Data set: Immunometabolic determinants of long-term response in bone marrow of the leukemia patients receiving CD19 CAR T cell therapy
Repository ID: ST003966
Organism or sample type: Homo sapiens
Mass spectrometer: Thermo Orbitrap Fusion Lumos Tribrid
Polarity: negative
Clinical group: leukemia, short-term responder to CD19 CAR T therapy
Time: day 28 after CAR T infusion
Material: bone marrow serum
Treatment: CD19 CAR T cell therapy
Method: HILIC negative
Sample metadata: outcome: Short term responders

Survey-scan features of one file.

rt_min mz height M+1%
4.63 609.3611 9.2e4 -
4.65 87.0128 8.9e4 -
4.68 582.3421 1.0e6 -
4.68 606.3425 3.3e5 43
4.68 610.3733 3.0e5 -
4.68 608.3578 2.5e5 -
4.68 234.0243 2.2e5 -
4.68 209.0455 1.9e5 -
4.68 237.1088 1.6e5 -
4.68 342.0266 9.0e4 -
4.68 266.0599 7.9e4 -
4.68 584.3472 7.5e4 -
4.68 285.2072 6.9e4 -
4.69 255.9681 8.5e5 10
4.69 197.0068 8.1e5 -
4.69 152.0717 1.7e5 -
4.70 264.0725 8.1e4 -
4.72 233.0319 4.2e5 -
4.73 253.0930 1.4e5 -
4.73 232.0349 7.8e4 -
4.74 128.0353 9.0e4 -
4.75 583.3442 3.1e5 -
4.75 630.3423 8.0e4 -
4.75 113.9942 6.7e4 -
4.78 165.0768 8.0e5 7
4.78 114.9363 1.4e5 -
4.78 161.0356 9.0e4 -
4.78 150.0560 8.3e4 -
4.80 146.9084 6.7e4 -
4.80 198.1136 1.2e5 -
4.80 149.9447 9.2e4 -
4.84 194.0459 3.8e5 -
4.84 356.1716 8.4e4 -
4.84 241.1810 7.3e4 -
4.84 134.8652 6.6e4 -
4.86 581.3219 1.2e5 -
4.86 585.3529 1.1e5 -
4.86 538.3520 8.3e4 -
4.86 103.9567 7.9e4 -
4.87 160.9356 2.6e5 -
